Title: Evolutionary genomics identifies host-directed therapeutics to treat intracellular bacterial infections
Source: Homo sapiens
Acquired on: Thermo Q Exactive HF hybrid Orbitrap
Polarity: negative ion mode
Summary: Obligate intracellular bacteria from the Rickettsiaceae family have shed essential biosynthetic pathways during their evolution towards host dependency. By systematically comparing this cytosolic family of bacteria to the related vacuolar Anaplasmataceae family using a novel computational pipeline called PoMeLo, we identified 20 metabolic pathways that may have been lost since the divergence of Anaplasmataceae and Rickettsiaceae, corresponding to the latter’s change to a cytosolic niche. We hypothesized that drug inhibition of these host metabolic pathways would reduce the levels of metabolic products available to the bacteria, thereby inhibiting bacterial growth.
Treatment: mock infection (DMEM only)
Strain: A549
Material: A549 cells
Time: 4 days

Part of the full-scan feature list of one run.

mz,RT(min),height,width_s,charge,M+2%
418.3253,4.77,2.6e5,4,-,-
381.3739,4.77,2.4e5,3,-,-
1490.0423,4.78,7.5e5,8,1,73
709.2943,4.78,3.3e5,3,-,-
316.1038,4.78,2.4e5,3,-,-
256.0830,4.78,1.9e5,6,-,-
726.3105,4.79,1.0e6,3,1,-
712.2949,4.79,9.0e5,4,1,-
766.3408,4.79,4.3e5,5,-,-
673.4802,4.79,2.5e5,12,-,-
439.3793,4.79,2.4e5,5,-,-
711.4814,4.80,3.1e5,8,-,-
292.1919,4.80,3.1e5,47,-,-
862.5051,4.80,3.0e5,10,-,-
751.5327,4.80,2.6e5,4,-,-
703.5524,4.80,2.4e5,3,-,-
1523.0364,4.80,5.6e5,3,-,-
664.2735,4.80,4.0e5,4,-,-
736.5155,4.80,3.6e5,2,-,-
639.5209,4.80,2.4e5,4,-,-
507.3757,4.81,8.5e5,24,1,-
798.3680,4.81,3.2e5,7,-,-
784.3516,4.82,3.3e5,6,-,-
221.3884,4.83,1.6e6,6,-,-
221.3955,4.83,1.2e6,6,2,-
221.6392,4.83,8.9e5,6,-,-
221.6461,4.83,6.3e5,6,-,-
878.2155,4.83,4.5e5,4,1,-
886.0629,4.83,3.6e5,5,-,-
672.4163,4.83,3.5e5,20,-,-
721.5052,4.83,2.6e5,4,-,-
301.7952,4.83,1.1e6,12,-,-
310.2024,4.83,3.0e5,8,-,-
877.2180,4.83,2.5e5,3,-,-
223.0279,4.84,5.3e5,5,-,-
967.5545,4.84,4.3e5,7,-,-
505.3973,4.84,3.1e5,9,-,-
239.0593,4.85,7.8e5,3,-,-
849.5671,4.85,7.5e5,7,-,-
885.0584,4.85,4.2e5,4,-,-
1492.0507,4.85,3.9e5,6,-,-
750.5286,4.86,8.1e5,9,-,-
883.5360,4.86,3.3e5,4,-,-
762.5850,4.86,3.2e5,4,-,-
1518.0679,4.86,4.1e5,6,1,-
612.3942,4.86,2.8e5,8,-,-
269.2123,4.86,2.7e5,7,-,-
764.3616,4.87,4.0e5,3,-,-
813.5412,4.87,3.8e5,4,-,-
722.5354,4.87,3.7e5,3,-,-
465.3318,4.87,2.2e5,4,-,-
596.4726,4.88,5.5e5,4,1,-
1478.0509,4.88,3.4e5,4,-,-
1541.0617,4.88,3.2e5,3,-,-
1505.0658,4.88,2.8e5,2,-,-
639.5214,4.88,2.5e5,10,-,-
1536.0571,4.88,2.2e5,5,1,-
241.2170,4.88,2.0e5,3,-,-
358.1512,4.89,7.3e5,23,-,-
754.2970,4.89,3.6e5,4,-,-
1509.0391,4.90,5.5e5,3,1,48
434.3086,4.90,3.7e5,4,-,-
1572.0465,4.90,3.0e5,3,1,-
658.4009,4.90,2.0e5,14,-,-
1522.0360,4.91,5.9e5,4,1,69
674.3343,4.91,5.2e5,4,-,-
1574.0704,4.91,3.6e5,4,-,-
754.3401,4.91,3.1e5,3,-,-
740.3268,4.91,3.1e5,4,-,-
338.1975,4.91,2.4e5,49,-,-
759.5327,4.91,2.4e5,2,-,-
1535.0543,4.91,2.4e5,3,-,-
1566.0748,4.91,2.3e5,5,-,-
1548.0507,4.91,5.0e5,7,1,70
437.2908,4.91,3.8e5,14,-,-
1516.0598,4.92,6.7e5,10,1,-
851.5672,4.92,4.9e5,7,-,-
782.4972,4.92,3.9e5,6,-,-
756.3206,4.92,3.9e5,3,-,-
267.2330,4.92,2.4e5,9,-,-
770.3368,4.93,4.2e5,4,1,-
809.5174,4.93,2.0e5,6,-,-
681.5670,4.94,2.4e5,12,-,-
705.5680,4.94,2.0e5,9,-,-
625.5059,4.94,2.0e5,11,-,-
877.5659,4.94,1.8e5,4,-,-
816.5684,4.94,1.2e6,9,1,-
1543.0783,4.94,3.2e5,8,-,-
746.5355,4.94,3.1e5,6,-,-
732.5190,4.94,2.0e5,6,-,-
1082.6854,4.95,1.1e6,4,1,26
1068.6696,4.95,4.8e5,4,1,-
280.2364,4.95,2.2e5,17,-,-
622.4884,4.95,2.1e5,4,-,-
297.1529,4.96,2.3e5,9,-,-
745.5012,4.96,1.9e5,3,-,-
813.5663,4.97,7.4e5,4,-,-
854.2914,4.97,3.7e5,3,-,-
712.2952,4.97,2.3e5,3,-,-
874.5042,4.97,1.8e5,3,-,-
808.5127,4.97,5.1e5,5,-,-
726.3103,4.97,2.5e5,3,-,-
680.4883,4.97,2.4e5,4,-,-
465.3258,4.98,2.4e5,4,-,-
1575.0682,4.98,2.3e5,6,-,-
748.5509,4.99,6.6e5,4,-,-
1542.0756,4.99,4.5e5,5,-,-
1504.0590,4.99,2.3e5,7,1,-
797.5444,4.99,9.2e5,8,-,-
694.5057,4.99,3.7e5,3,-,-
508.3495,4.99,3.5e5,5,-,-
858.3722,4.99,3.4e5,3,-,-
744.4982,4.99,3.2e5,4,-,-
744.2363,4.99,2.6e5,3,-,-
287.9944,4.99,2.1e5,8,-,-
724.4949,4.99,1.7e5,4,-,-
759.5320,5.00,3.8e5,3,-,-
842.5843,5.00,3.0e5,9,-,-
897.5875,5.00,1.7e5,2,-,-
851.5832,5.01,5.3e5,4,1,-
295.2278,5.01,2.4e5,8,-,-
703.5521,5.01,2.0e5,8,-,-
798.5305,5.02,7.2e5,5,-,-
1489.0971,5.02,6.7e5,5,1,58
1467.1581,5.03,5.9e5,4,-,-
829.5720,5.03,3.7e5,5,-,-
715.4950,5.03,2.6e5,4,-,-
746.5738,5.04,9.1e5,4,-,-
1463.0809,5.04,5.1e5,4,-,-
1447.1221,5.04,4.6e5,3,1,-
695.4860,5.04,3.5e5,4,-,-
770.5354,5.04,3.4e5,4,-,-
1492.1145,5.04,3.2e5,4,-,-
1458.6402,5.04,2.1e5,2,-,-
1504.1195,5.04,1.8e5,2,-,-
734.5357,5.05,7.0e5,10,1,-
679.5526,5.05,3.2e5,15,-,-
644.4676,5.05,2.9e5,3,-,-
1458.1471,5.05,2.6e5,2,-,-
1434.6071,5.05,2.0e5,2,-,-
418.3257,5.05,1.9e5,14,-,-
1447.6154,5.05,2.5e5,3,2,-
758.5353,5.05,2.5e5,8,-,-
618.2879,5.07,5.5e5,4,-,-
843.5863,5.07,3.7e5,6,-,-
1590.1308,5.08,9.7e5,3,1,48
1564.1167,5.08,5.2e5,3,1,-
283.2556,5.08,2.9e5,5,-,-
1519.1315,5.08,2.4e5,4,-,-
1468.1169,5.10,6.1e5,2,-,-
866.5854,5.10,5.4e5,2,-,-
464.3300,5.11,1.1e6,2,-,-
715.4941,5.12,1.7e6,2,-,-
449.3125,5.19,1.2e6,4,-,-
379.3586,5.19,1.1e6,3,-,-
353.3423,5.19,1.1e6,3,-,-
824.5822,5.21,5.5e5,3,-,-
895.0219,5.21,1.0e6,3,-,-
880.2057,5.21,9.5e5,4,-,-
222.6452,5.21,3.2e5,3,-,-
779.5561,5.22,1.4e6,4,-,-
306.2518,5.23,5.1e5,5,-,-
301.7970,5.24,1.6e6,3,-,-
389.2909,5.24,5.6e5,4,-,-
551.4799,5.26,1.1e6,5,-,-
713.4964,5.26,8.6e5,6,-,-
508.4735,5.26,8.2e5,4,1,-
433.3351,5.26,3.0e5,4,-,-
571.4699,5.27,1.1e6,4,1,-
651.5216,5.27,3.8e5,7,-,-
1572.1214,5.27,3.8e5,2,-,-
304.2364,5.27,3.4e5,9,-,-
403.3063,5.28,2.9e5,3,-,-
830.3414,5.29,9.3e5,4,1,-
544.4507,5.29,6.2e5,3,-,-
823.5618,5.29,5.4e5,5,-,-
1478.0602,5.29,5.4e5,2,1,-
1534.1072,5.29,1.6e6,6,1,49
742.5400,5.29,1.2e6,3,-,-
837.5497,5.29,7.5e5,4,-,-
339.1997,5.29,7.0e5,6,-,-
685.2577,5.29,6.3e5,3,-,-
1452.0425,5.29,4.7e5,4,1,-
746.5799,5.29,3.9e5,7,-,-
1495.1417,5.29,3.2e5,4,-,-
820.5918,5.29,2.5e5,3,-,-
775.5345,5.30,1.0e6,5,-,-
824.5454,5.30,8.2e5,4,-,-
549.5261,5.30,4.0e5,3,-,-
689.5606,5.30,3.6e5,2,-,-
790.9634,5.30,3.5e5,5,-,-
794.5370,5.30,3.1e5,4,-,-
265.1479,5.31,8.4e5,4,-,-
764.5182,5.31,4.1e5,5,-,-
750.5103,5.31,4.1e5,3,-,-
326.1876,5.31,3.5e5,3,-,-
662.4775,5.32,1.2e6,5,1,-
810.5303,5.32,1.5e6,5,1,-
772.5515,5.32,1.5e6,5,-,-
670.4830,5.32,8.6e5,4,-,-
1598.1348,5.32,3.0e5,4,-,-
1508.0903,5.33,1.6e6,4,1,57
796.5513,5.33,7.7e5,4,-,-
696.4983,5.33,6.8e5,3,1,-
764.5463,5.33,6.8e5,3,-,-
700.4966,5.33,6.1e5,4,-,-
1505.0887,5.33,5.9e5,4,-,-
939.5979,5.33,5.7e5,9,-,-
825.5497,5.33,5.0e5,4,-,-
726.5102,5.33,4.9e5,4,-,-
793.5345,5.33,4.9e5,4,-,-
862.5580,5.33,4.7e5,5,-,-
735.5392,5.33,4.0e5,3,-,-
791.3756,5.33,2.2e5,3,-,-
744.5651,5.34,1.1e6,5,1,-
698.5585,5.34,8.0e5,3,-,-
912.5194,5.34,3.6e5,3,-,-
835.5718,5.34,3.4e5,6,-,-
790.1568,5.34,3.2e5,4,-,-
1532.1100,5.34,2.9e5,4,-,-
741.5649,5.34,2.7e5,2,-,-
570.4661,5.35,6.9e5,4,-,-
648.4831,5.35,3.5e5,4,-,-
233.1544,5.35,2.6e5,7,-,-
577.4956,5.36,1.3e6,4,1,-
1520.0878,5.36,7.3e5,3,1,-
848.5815,5.36,5.8e5,5,1,52
798.5667,5.36,5.4e5,5,-,-
770.3367,5.37,6.6e5,3,-,-
761.5539,5.37,6.2e5,6,-,-
762.5638,5.37,5.2e5,4,-,-
810.4044,5.37,5.1e5,5,-,-
756.3207,5.37,4.1e5,4,1,-
653.5372,5.37,4.1e5,37,-,-
834.5681,5.37,3.6e5,4,-,-
794.3735,5.37,3.1e5,6,-,-
753.3216,5.37,2.7e5,2,-,-
534.4897,5.37,1.1e6,4,1,-
796.3883,5.37,3.4e5,4,1,-
775.5988,5.37,3.0e5,5,-,-
416.0221,5.37,2.7e5,3,-,-
301.7900,5.38,1.2e6,3,-,-
1560.1220,5.38,6.7e5,4,1,60
784.5518,5.38,4.0e5,5,-,-
847.5726,5.38,3.6e5,5,-,-
1479.0485,5.38,2.8e5,3,-,-
794.7868,5.38,2.4e5,4,-,-
625.5059,5.38,2.2e5,18,-,-
1574.1367,5.39,1.1e6,5,1,46
743.5425,5.39,6.0e5,6,-,-
874.5942,5.39,5.1e5,5,-,-
1446.0544,5.39,4.4e5,4,1,-
313.0786,5.39,3.4e5,4,-,-
508.3760,5.39,3.2e5,9,-,-
776.6033,5.39,2.4e5,4,-,-
239.0595,5.39,2.4e5,4,-,-
654.5398,5.39,1.9e5,4,-,-
708.4985,5.40,8.5e5,5,1,-
801.5651,5.40,5.7e5,4,-,-
788.1567,5.40,4.4e5,4,-,-
782.3757,5.40,4.0e5,3,-,-
701.5122,5.40,4.0e5,8,-,-
953.2353,5.40,3.2e5,3,-,-
225.3970,5.40,2.3e5,4,-,-
788.9577,5.40,4.6e5,4,2,-
679.5528,5.40,3.7e5,11,-,-
223.0279,5.40,3.1e5,6,-,-
761.5860,5.40,3.0e5,6,-,-
789.9523,5.40,2.8e5,6,-,-
860.5831,5.40,2.4e5,4,-,-
505.3533,5.40,1.8e5,3,-,-
734.5372,5.41,1.5e6,4,1,-
740.3259,5.41,7.8e5,4,1,-
1578.0951,5.41,4.3e5,4,1,51
1528.0590,5.41,3.8e5,4,1,-
723.5178,5.41,2.7e5,4,-,-
359.1536,5.41,2.2e5,4,-,-
851.5639,5.41,1.9e5,4,-,-
692.3045,5.42,7.0e5,4,-,-
1496.0706,5.42,5.6e5,4,1,-
899.6028,5.42,4.1e5,5,1,-
508.3502,5.42,2.5e5,5,-,-
267.2329,5.42,2.2e5,12,-,-
812.3845,5.42,2.1e5,3,-,-
754.3417,5.43,8.5e5,4,1,-
1572.1210,5.43,5.6e5,6,1,-
1472.0704,5.43,4.6e5,6,-,-
403.3066,5.43,3.0e5,12,-,-
826.3991,5.43,2.7e5,4,-,-
928.6024,5.43,2.1e5,8,-,-
419.3200,5.43,2.9e5,27,-,-
338.1975,5.43,2.6e5,20,-,-
800.3195,5.43,2.6e5,2,-,-
222.3967,5.43,2.5e5,13,-,-
737.3271,5.43,2.5e5,4,-,-
222.4028,5.43,1.9e5,12,-,-
1586.1336,5.44,2.3e5,4,-,-
637.5063,5.44,1.8e5,4,-,-
301.7908,5.45,8.7e5,4,-,-
493.3597,5.45,4.9e5,21,-,-
927.5997,5.45,4.0e5,6,-,-
433.3355,5.45,4.0e5,27,-,-
768.5567,5.45,2.8e5,5,-,-
705.5679,5.45,1.9e5,22,-,-
1500.0914,5.45,1.9e5,3,-,-
717.5189,5.46,4.9e5,11,-,-
1498.0815,5.46,4.1e5,6,-,-
567.5112,5.46,3.2e5,4,-,-
1524.0940,5.46,2.4e5,12,-,-
1507.0929,5.46,2.2e5,2,1,-
465.3258,5.46,1.7e5,18,-,-
1473.0743,5.46,4.0e5,7,1,-
833.5832,5.46,1.8e5,3,-,-
836.5825,5.47,1.2e6,4,1,-
1480.0517,5.47,3.8e5,4,1,-
352.2130,5.47,3.0e5,31,-,-
310.2025,5.47,2.2e5,18,-,-
553.4957,5.47,2.1e5,5,-,-
1554.0776,5.48,2.4e5,7,1,61
845.6030,5.49,4.0e5,6,-,-
654.5407,5.49,1.8e5,3,-,-
445.3540,5.49,4.1e5,26,-,-
570.5111,5.49,3.0e5,4,-,-
772.5527,5.49,2.1e5,5,-,-
1523.0898,5.50,4.7e5,7,-,-
676.5290,5.50,2.5e5,3,-,-
735.5181,5.50,2.4e5,4,-,-
792.3933,5.50,2.3e5,2,-,-
295.2278,5.50,2.2e5,22,-,-
598.4887,5.50,2.1e5,6,-,-
758.5546,5.50,1.9e5,4,-,-
580.4954,5.52,1.7e6,4,1,-
786.3038,5.52,5.6e5,9,-,-
876.6140,5.52,9.7e5,4,1,-
507.3759,5.52,8.5e5,21,-,-
733.5516,5.52,6.7e5,4,1,-
800.3198,5.52,4.7e5,8,-,-
1504.0753,5.52,4.6e5,5,1,75
534.4898,5.52,4.1e5,7,1,-
1512.0489,5.52,3.3e5,3,1,-
596.5180,5.52,2.4e5,4,-,-
1456.0740,5.52,2.4e5,8,-,-
1510.0857,5.52,2.3e5,3,1,-
677.5368,5.52,2.1e5,11,-,-
256.0830,5.52,2.0e5,17,-,-
759.5196,5.52,2.0e5,4,-,-
744.4563,5.52,1.7e5,3,-,-
862.5982,5.53,6.9e5,4,-,-
577.4958,5.53,5.6e5,5,1,-
505.3533,5.53,1.8e5,8,-,-
375.2753,5.53,1.7e5,6,-,-
359.1533,5.53,1.7e5,15,-,-
226.0539,5.54,4.1e5,35,-,-
768.3568,5.54,3.3e5,4,-,-
782.3730,5.54,2.9e5,3,-,-
488.3600,5.54,2.2e5,20,-,-
672.4170,5.54,1.9e5,6,-,-
789.5929,5.54,1.9e5,4,-,-
784.3525,5.55,3.9e5,4,-,-
798.3682,5.55,3.7e5,4,1,-
702.3654,5.55,3.6e5,3,-,-
1480.0736,5.55,3.0e5,5,1,-
807.5691,5.55,3.0e5,4,-,-
1537.0709,5.55,2.3e5,3,-,-
449.3126,5.55,1.1e6,22,-,-
811.5715,5.55,1.1e6,4,-,-
1530.0878,5.55,5.4e5,4,1,-
1462.0338,5.55,5.1e5,4,1,-
1494.0326,5.55,4.7e5,3,1,52
875.5956,5.55,3.1e5,5,-,-
1445.0201,5.55,2.6e5,3,-,-
1493.0803,5.55,2.5e5,3,-,-
918.6213,5.55,2.3e5,8,-,-
413.2907,5.55,2.0e5,10,-,-
836.2838,5.55,1.9e5,3,-,-
787.5688,5.56,9.0e5,9,-,-
508.3762,5.56,2.7e5,13,-,-
614.5371,5.56,2.6e5,4,-,-
850.3003,5.56,1.8e5,3,-,-
904.6079,5.57,1.8e5,4,-,-
873.5879,5.57,1.4e6,5,1,-
333.2801,5.58,1.8e5,14,-,-
439.3794,5.58,1.8e5,5,-,-
301.7861,5.59,4.7e5,5,-,-
1534.1299,5.59,3.5e5,7,1,-
1464.0752,5.59,2.8e5,5,1,-
700.5300,5.59,2.6e5,4,1,-
1432.0723,5.59,2.2e5,4,-,-
836.5825,5.60,1.2e6,5,1,-
565.4958,5.60,7.2e5,4,1,-
726.5105,5.60,5.8e5,4,1,-
558.4661,5.60,3.0e5,4,-,-
287.9944,5.60,2.7e5,22,-,-
893.6079,5.60,2.5e5,6,-,-
1560.1505,5.60,2.4e5,13,-,-
1495.1520,5.60,1.9e5,3,-,-
768.5552,5.60,1.7e5,6,1,-
568.4952,5.61,1.7e6,4,1,12
585.4856,5.61,8.0e5,4,1,-
757.5517,5.61,7.7e5,4,1,-
